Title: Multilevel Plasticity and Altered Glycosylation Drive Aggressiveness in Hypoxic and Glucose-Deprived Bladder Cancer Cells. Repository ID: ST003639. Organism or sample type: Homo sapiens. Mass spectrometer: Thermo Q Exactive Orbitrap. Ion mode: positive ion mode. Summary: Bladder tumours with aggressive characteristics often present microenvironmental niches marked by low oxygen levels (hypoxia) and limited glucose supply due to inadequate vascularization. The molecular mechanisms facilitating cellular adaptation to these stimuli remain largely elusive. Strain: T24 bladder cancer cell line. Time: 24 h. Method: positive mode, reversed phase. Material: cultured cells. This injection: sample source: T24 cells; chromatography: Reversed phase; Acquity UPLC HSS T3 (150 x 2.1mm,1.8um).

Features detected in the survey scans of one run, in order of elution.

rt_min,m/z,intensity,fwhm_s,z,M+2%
9.81,117.0914,5.0e4,31,-,-
9.81,428.4249,4.7e4,31,-,-
9.81,154.1227,4.2e4,16,-,-
9.84,515.3514,1.8e5,7,-,-
9.84,537.3332,1.2e5,7,-,-
9.84,285.2422,8.9e4,15,-,-
9.86,363.1718,3.4e5,5,-,-
9.86,508.3762,2.4e5,14,1,-
9.86,157.0835,7.1e4,90,-,-
9.88,510.3929,6.8e4,12,-,-
9.88,211.1693,4.5e4,61,-,-
9.88,165.1136,3.9e4,14,-,-
9.90,707.5399,2.5e5,118,-,-
9.90,352.3208,2.4e5,8,-,-
9.90,785.5861,9.6e4,126,-,-
9.93,747.6072,5.7e4,83,-,-
9.93,563.5383,4.7e4,34,-,-
9.95,170.1539,5.7e4,84,-,-
9.97,190.0714,2.5e5,5,-,-
9.97,326.3052,9.6e4,7,-,-
9.97,812.6125,7.1e4,100,-,-
9.97,136.0052,6.9e4,12,-,-
9.97,720.5868,6.2e4,90,-,-
9.99,794.6027,7.8e4,155,-,-
10.02,658.5084,4.7e4,14,-,-
10.02,199.1302,4.5e4,14,-,-
10.04,719.5758,6.6e4,94,-,-
10.04,177.1023,5.7e4,83,-,-
10.04,796.6172,5.1e4,41,-,-
10.04,157.1048,4.3e4,8,-,-
10.06,273.1671,1.7e5,72,-,-
10.06,215.1253,1.5e5,79,-,-
10.06,301.2372,1.4e5,15,-,-
10.06,229.1408,5.7e4,7,-,-
10.06,612.1815,5.5e4,69,-,-
10.06,174.1199,4.5e4,57,-,-
10.06,259.1904,4.4e4,15,-,-
10.06,90.0749,4.2e4,15,-,-
10.06,491.4442,4.1e4,18,-,-
10.08,269.2474,1.5e5,7,-,-
10.08,541.3671,1.4e5,5,-,-
10.08,610.1829,1.3e5,131,-,-
10.08,811.6016,7.7e4,115,-,-
10.08,497.4912,6.4e4,118,-,-
10.08,692.5562,4.3e4,34,-,-
10.08,229.1993,4.3e4,10,-,-
10.11,747.5706,1.5e5,112,1,-
10.11,516.4563,8.1e4,187,-,-
10.11,183.1381,5.6e4,11,-,-
10.11,716.5568,5.1e4,78,-,-
10.11,795.6062,4.1e4,18,-,-
10.13,200.1646,2.7e5,8,-,-
10.13,216.1595,1.2e5,7,-,-
10.13,198.1490,7.8e4,16,-,-
10.13,209.1537,6.0e4,103,-,-
10.13,763.5923,5.1e4,42,-,-
10.13,261.2424,3.9e4,18,-,-
10.15,772.5828,1.6e5,193,1,-
10.15,768.5874,1.1e5,90,1,-
10.15,311.2943,1.1e5,8,-,-
10.15,552.5510,7.2e4,114,-,-
10.15,84.5089,6.7e4,45,-,-
10.15,745.5916,5.6e4,48,-,-
10.15,718.5361,4.8e4,22,-,-
10.15,105.0704,4.0e4,11,-,-
10.18,774.5972,7.9e4,114,-,-
10.18,109.0845,6.5e4,103,-,-
10.18,551.5382,5.7e4,109,-,-
10.22,271.1878,2.6e5,64,-,-
10.22,245.1359,1.2e5,56,-,-
10.22,229.1408,6.8e4,12,-,-
10.22,447.3468,5.8e4,14,-,-
10.22,148.1121,4.6e4,71,-,-
10.24,315.2528,4.7e4,10,-,-
10.24,511.5073,4.5e4,14,-,-
10.27,692.5215,6.0e4,26,-,-
10.29,522.5030,1.5e5,183,-,-
10.29,677.5574,8.2e4,45,-,-
10.31,81.3944,5.0e4,12,-,-
10.33,496.4877,2.0e5,175,-,-
10.33,536.5186,1.6e5,144,-,-
10.33,756.5512,1.5e5,202,1,-
10.33,289.2735,8.3e4,8,-,-
10.36,524.5187,1.8e5,152,-,-
10.36,550.5345,1.5e5,138,-,-
10.36,548.5183,1.4e5,160,-,-
10.36,538.5346,1.3e5,154,1,-
10.36,562.5340,1.1e5,156,-,-
10.36,532.4872,9.9e4,166,-,-
10.36,546.5028,9.3e4,159,-,-
10.36,136.0340,8.9e4,35,-,-
10.36,530.4717,7.8e4,140,-,-
10.36,527.5374,5.4e4,68,-,-
10.36,485.4909,5.3e4,41,-,-
10.36,178.1590,4.4e4,20,-,-
10.38,333.2995,9.6e4,11,-,-
10.38,481.4597,9.4e4,213,-,-
10.38,512.5189,9.4e4,183,1,-
10.38,498.5036,8.0e4,166,-,-
10.38,175.0814,4.5e4,23,-,-
10.40,311.2577,1.1e5,15,-,-
10.40,611.1835,7.7e4,90,-,-
10.40,174.1889,4.5e4,10,-,-
10.42,520.4875,1.7e5,160,1,-
10.42,297.2786,6.6e4,28,-,-
10.42,523.5057,5.4e4,15,-,-
10.42,206.0998,4.8e4,15,-,-
10.45,564.5507,7.1e4,114,-,-
10.45,471.4753,6.7e4,179,-,-
10.47,482.4721,2.1e5,199,-,-
10.47,484.4878,1.5e5,178,-,-
10.47,576.5502,6.4e4,69,-,-
10.47,544.4873,5.8e4,107,-,-
10.47,550.5556,5.6e4,8,-,-
10.47,137.1071,4.5e4,12,-,-
10.49,186.2217,6.0e4,55,-,-
10.51,522.5251,5.0e4,16,-,-
10.54,506.4720,1.8e5,193,-,-
10.54,259.1903,1.4e5,11,-,-
10.54,337.2349,1.0e5,13,-,-
10.54,214.1261,5.4e4,24,-,-
10.54,447.3468,4.4e4,16,-,-
10.54,537.5232,4.2e4,13,-,-
10.56,403.3052,3.0e5,5,-,-
10.56,425.2870,2.0e5,7,-,-
10.56,567.4988,6.4e4,43,-,-
10.56,86.0971,5.9e4,46,-,-
10.56,170.1539,4.9e4,16,-,-
10.58,492.4563,1.9e5,223,1,-
10.58,448.3937,1.4e5,312,-,-
10.58,909.2344,5.4e4,8,-,-
10.58,391.2030,4.9e4,5,-,-
10.60,494.4720,2.3e5,182,-,-
10.60,452.4249,1.4e5,241,-,-
10.60,136.0034,1.3e5,16,-,-
10.60,458.4721,1.3e5,170,-,-
10.60,469.4598,9.7e4,222,-,-
10.63,136.0378,2.4e5,15,-,-
10.63,478.4406,1.9e5,217,-,-
10.63,466.4406,1.9e5,218,-,-
10.63,649.6591,1.5e5,63,-,-
10.63,504.4562,1.3e5,197,-,-
10.63,430.4406,1.2e5,220,-,-
10.63,438.4095,1.1e5,258,-,-
10.63,354.3364,1.1e5,8,-,-
10.63,467.4442,9.5e4,144,-,-
10.63,483.4754,7.8e4,257,-,-
10.63,472.4881,7.7e4,172,-,-
10.63,159.1573,6.1e4,86,-,-
10.63,437.3969,5.6e4,21,-,-
10.63,456.3624,4.7e4,9,-,-
10.63,447.3816,4.7e4,13,-,-
10.63,150.0434,4.3e4,20,-,-
10.63,489.4285,4.2e4,18,-,-
10.65,106.0656,3.2e5,854,-,-
10.65,284.2946,2.4e5,7,-,-
10.65,533.4548,2.0e5,48,-,-
10.65,508.4876,1.8e5,186,-,-
10.65,123.0919,1.6e5,350,-,-
10.65,518.4719,1.2e5,184,-,-
10.65,510.5244,5.1e4,22,-,-
10.65,280.2633,4.9e4,17,-,-
10.67,136.0110,7.2e4,15,-,-
10.67,486.4096,7.1e4,259,-,-
10.67,228.2321,5.2e4,20,-,-
10.69,98.0718,2.8e5,354,-,-
10.69,502.4405,7.7e4,369,-,-
10.69,754.5332,5.0e4,8,-,-
10.72,456.4563,1.8e5,268,1,-
10.72,519.4392,1.4e5,150,-,-
10.72,436.3937,1.4e5,265,-,-
10.72,442.4406,1.2e5,270,-,-
10.72,440.4250,9.1e4,152,-,-
10.72,172.1525,6.5e4,152,-,-
10.74,134.0636,3.1e5,333,-,-
10.74,136.0045,2.4e5,12,-,-
10.74,165.0562,9.8e4,315,-,-
10.74,428.4249,8.5e4,164,-,-
10.74,589.4423,4.9e4,15,-,-
10.76,170.0964,2.0e5,319,-,-
10.76,454.4405,1.8e5,183,1,-
10.76,214.1801,9.4e4,17,-,-
10.76,170.1539,7.0e4,20,-,-
10.76,149.1326,5.8e4,16,-,-
10.76,761.2193,4.6e4,20,-,-
10.78,191.1430,2.6e5,7,-,-
10.78,173.1326,2.5e5,7,-,-
10.78,193.1588,2.0e5,7,-,-
10.78,175.1481,1.3e5,7,-,-
10.78,121.9663,7.5e4,55,-,-
10.78,133.1014,7.2e4,41,-,-
10.78,174.1357,6.8e4,119,-,-
10.78,494.4476,6.5e4,52,-,-
10.78,214.0156,6.1e4,24,-,-
10.78,477.4285,6.0e4,56,-,-
10.78,528.4992,5.9e4,7,-,-
10.78,123.0555,5.5e4,136,-,-
10.78,592.4609,5.4e4,16,-,-
10.81,510.4784,3.1e5,312,-,-
10.81,470.4722,1.8e5,218,-,-
10.81,444.4563,1.5e5,114,-,-
10.81,190.1261,1.5e5,312,-,-
10.81,114.1110,1.1e5,323,-,-
10.81,422.3778,1.1e5,162,-,-
10.81,599.5203,8.8e4,92,-,-
10.81,170.1732,7.9e4,285,-,-
10.81,449.3972,6.3e4,21,-,-
10.81,518.5011,5.3e4,30,-,-
10.81,435.3816,4.4e4,8,-,-
10.83,137.0186,2.0e5,87,-,-
10.83,313.2734,1.4e5,12,-,-
10.83,111.0206,9.4e4,56,-,-
10.83,650.6627,8.0e4,51,-,-
10.83,472.3939,7.9e4,312,-,-
10.83,176.1351,6.3e4,126,-,-
10.83,538.5557,5.7e4,24,-,-
10.83,206.0997,5.3e4,17,-,-
10.85,413.3193,3.2e5,5,-,-
10.85,565.3635,1.6e5,5,-,-
10.85,539.4276,9.4e4,191,-,-
10.85,136.0332,6.9e4,19,-,-
10.85,139.9877,5.6e4,51,-,-
10.85,572.5401,5.1e4,16,-,-
10.87,480.4562,2.3e5,227,-,-
10.87,468.4563,2.2e5,318,-,-
10.87,446.3780,1.2e5,309,-,-
10.87,491.4265,6.1e4,105,-,-
10.87,213.0232,5.6e4,129,-,-
10.89,519.1387,3.0e5,5,-,-
10.89,223.0635,2.7e5,5,-,-
10.89,496.4209,1.4e5,7,-,-
10.89,434.3779,1.3e5,234,-,-
10.89,700.5709,1.3e5,12,-,-
10.89,549.4687,6.5e4,28,-,-
10.89,154.1227,4.7e4,21,-,-
10.92,152.0329,3.1e5,316,-,-
10.92,452.3943,1.4e5,5,-,-
10.94,198.1852,2.8e5,8,-,-
10.94,211.1693,2.0e5,8,-,-
10.94,163.1481,1.6e5,9,-,-
10.94,181.1587,1.3e5,9,-,-
10.94,227.1640,8.5e4,8,-,-
10.94,151.1119,5.4e4,39,-,-
10.94,85.0848,5.2e4,15,-,-
10.96,94.0657,3.1e5,810,-,-
10.96,349.2371,2.7e5,13,1,-
10.96,271.1877,1.8e5,12,-,-
10.96,109.0110,1.5e5,315,-,-
10.96,160.0790,1.0e5,301,-,-
10.96,424.3935,1.0e5,271,-,-
10.96,86.0971,7.0e4,9,-,-
10.96,534.4590,6.7e4,20,-,-
10.96,105.9541,6.2e4,37,-,-
10.96,130.0434,5.2e4,36,-,-
10.96,148.1121,5.0e4,33,-,-
10.96,447.3811,4.8e4,17,-,-
10.98,109.0764,1.3e5,320,-,-
10.98,184.0052,9.6e4,310,-,-
10.98,188.1433,7.6e4,395,-,-
10.98,908.2344,6.7e4,248,-,-
10.98,491.4442,5.8e4,60,-,-
10.98,111.0669,5.6e4,32,-,-
10.98,151.0368,5.5e4,32,-,-
10.98,153.1275,5.1e4,12,-,-
10.98,463.4130,4.9e4,15,-,-
11.01,172.1155,2.4e5,8,-,-
11.01,582.4774,1.8e5,305,-,-
11.01,465.4285,6.2e4,55,-,-
11.01,149.9882,5.7e4,51,-,-
11.01,530.4719,5.0e4,24,-,-
11.03,495.4589,3.3e5,259,-,-
11.03,505.4976,2.1e5,293,1,-
11.03,682.5754,1.1e5,101,1,-
11.03,515.4277,1.1e5,164,-,-
11.03,515.4825,1.1e5,290,-,-
11.03,116.0531,1.0e5,136,-,-
11.03,605.4738,9.7e4,310,-,-
11.03,587.4835,6.7e4,208,-,-
11.03,610.5228,6.5e4,24,-,-
11.03,500.4250,5.6e4,78,-,-
11.03,484.3939,4.8e4,19,-,-
11.05,490.4405,1.4e5,263,-,-
11.05,542.4967,1.3e5,310,-,-
11.05,520.5168,9.5e4,161,-,-
11.05,444.3624,6.9e4,223,-,-
11.05,479.4258,6.7e4,48,-,-
11.05,573.4687,6.4e4,31,-,-
11.05,561.4681,6.2e4,70,-,-
11.05,456.3627,4.8e4,9,-,-
11.07,483.4585,1.6e5,136,1,-
11.07,553.4995,1.2e5,296,-,-
11.07,479.4443,7.7e4,300,-,-
11.07,579.4986,7.0e4,67,-,-
11.07,164.1071,5.6e4,31,-,-
11.07,143.1065,5.0e4,23,-,-
11.09,136.0089,7.6e4,8,-,-
11.09,812.6139,5.2e4,15,-,-
11.12,464.4251,1.4e5,320,-,-
11.12,450.4094,1.3e5,267,-,-
11.12,525.4664,6.2e4,160,-,-
11.14,622.5211,6.0e4,13,-,-
11.14,449.3972,5.3e4,13,-,-
11.14,447.3468,5.0e4,9,-,-
11.16,537.4670,7.0e4,258,-,-
11.16,85.0848,6.3e4,36,-,-
11.16,121.0651,5.2e4,55,-,-
11.18,612.1611,1.3e5,11,1,-
11.18,508.5172,8.2e4,289,-,-
11.18,510.5245,6.8e4,125,-,-
11.18,150.0433,6.0e4,32,-,-
11.18,628.5107,5.6e4,23,-,-
11.18,587.5194,5.2e4,16,-,-
11.18,485.4907,4.3e4,12,-,-
11.21,508.4628,3.1e5,235,-,-
11.21,553.4432,2.9e5,290,1,-
11.21,517.4977,1.8e5,298,-,-
11.21,541.4984,1.5e5,297,-,-
11.21,476.4250,1.3e5,295,-,-
11.21,563.4832,1.1e5,309,-,-
11.21,536.5390,9.2e4,294,-,-
11.21,503.4269,8.4e4,214,-,-
11.21,619.4882,7.5e4,298,-,-
11.21,603.4584,7.1e4,29,-,-
11.21,563.4265,6.1e4,91,-,-
11.21,451.4129,6.0e4,8,-,-
11.21,497.4915,5.6e4,19,-,-
11.21,214.1260,5.2e4,27,-,-
11.21,121.9663,5.1e4,12,-,-
11.21,469.4411,5.0e4,7,-,-
11.23,593.4742,2.4e5,310,-,-
11.23,496.4631,1.4e5,220,-,-
11.23,551.4831,1.3e5,302,-,-
11.23,150.0472,1.1e5,19,-,-
11.23,577.4424,1.1e5,251,-,-
11.23,540.4832,8.5e4,253,-,-
11.23,532.5174,8.2e4,308,-,-
11.23,621.5039,7.7e4,298,-,-
11.23,567.5142,7.4e4,266,-,-
11.23,705.5831,6.4e4,162,-,-
11.23,610.5221,6.2e4,11,-,-
11.23,592.4600,5.9e4,32,-,-
11.25,529.4980,1.6e5,312,1,-
11.25,462.4093,1.3e5,312,-,-
11.25,130.1674,1.0e5,17,-,-
11.25,503.4817,9.6e4,203,-,-
11.25,174.1412,9.1e4,19,-,-
11.25,491.4816,8.1e4,184,-,-
11.25,754.5341,7.9e4,37,-,-
11.25,785.5870,5.7e4,11,-,-
11.25,705.5244,5.4e4,9,-,-
11.27,549.4677,7.2e4,93,-,-
11.27,102.1224,6.6e4,12,-,-
11.27,102.1342,5.2e4,8,-,-
11.27,176.1349,5.2e4,11,-,-
11.27,562.5557,5.1e4,15,-,-
11.30,570.4779,3.1e5,312,-,-
11.30,460.3937,1.1e5,309,-,-
11.30,506.4482,1.1e5,191,-,-
11.30,130.1506,1.0e5,13,-,-
11.30,174.1145,9.8e4,16,-,-
11.30,117.0952,8.4e4,13,-,-
11.30,114.0846,6.7e4,13,-,-
11.30,144.9723,5.7e4,12,-,-
11.30,204.1020,5.6e4,35,-,-
11.30,123.0808,4.7e4,17,-,-
11.32,566.4466,8.2e4,263,-,-
11.32,470.3783,6.1e4,220,-,-
11.32,589.4421,6.1e4,154,-,-
11.32,135.0135,5.6e4,20,-,-
11.32,149.9884,5.0e4,13,-,-
11.34,531.5136,1.9e5,298,-,-
11.34,558.5265,1.7e5,294,-,-
11.34,543.5148,1.6e5,304,-,-
11.34,609.5045,1.1e5,302,-,-
11.34,527.4276,1.0e5,189,-,-
11.34,432.3633,6.4e4,56,-,-
11.36,663.4526,1.7e5,59,-,-
11.36,576.4812,1.1e5,238,-,-
11.36,117.1100,7.9e4,17,-,-
11.38,565.4429,1.8e5,313,-,-
11.38,542.4472,1.8e5,244,-,-
11.38,555.5146,1.1e5,294,-,-
11.38,586.5074,6.2e4,16,-,-
11.41,136.0050,2.1e5,9,-,-
11.41,493.4428,1.7e5,169,-,-
11.41,493.4975,1.7e5,252,-,-
11.41,445.1197,1.4e5,5,-,-
11.41,760.2184,1.3e5,297,-,-
11.41,807.5701,1.2e5,101,-,-
11.41,527.4823,1.2e5,297,-,-
11.41,577.5000,9.5e4,301,-,-
11.41,481.4416,8.7e4,165,-,-
11.41,458.3779,8.7e4,309,-,-
11.41,426.4092,7.0e4,91,-,-
11.41,513.4670,6.5e4,56,-,-
11.41,693.5239,4.6e4,15,-,-
11.43,524.5387,1.2e5,240,-,-
11.43,474.4095,1.0e5,210,-,-
11.43,73.0655,7.3e4,38,-,-
11.43,611.5201,7.1e4,293,-,-
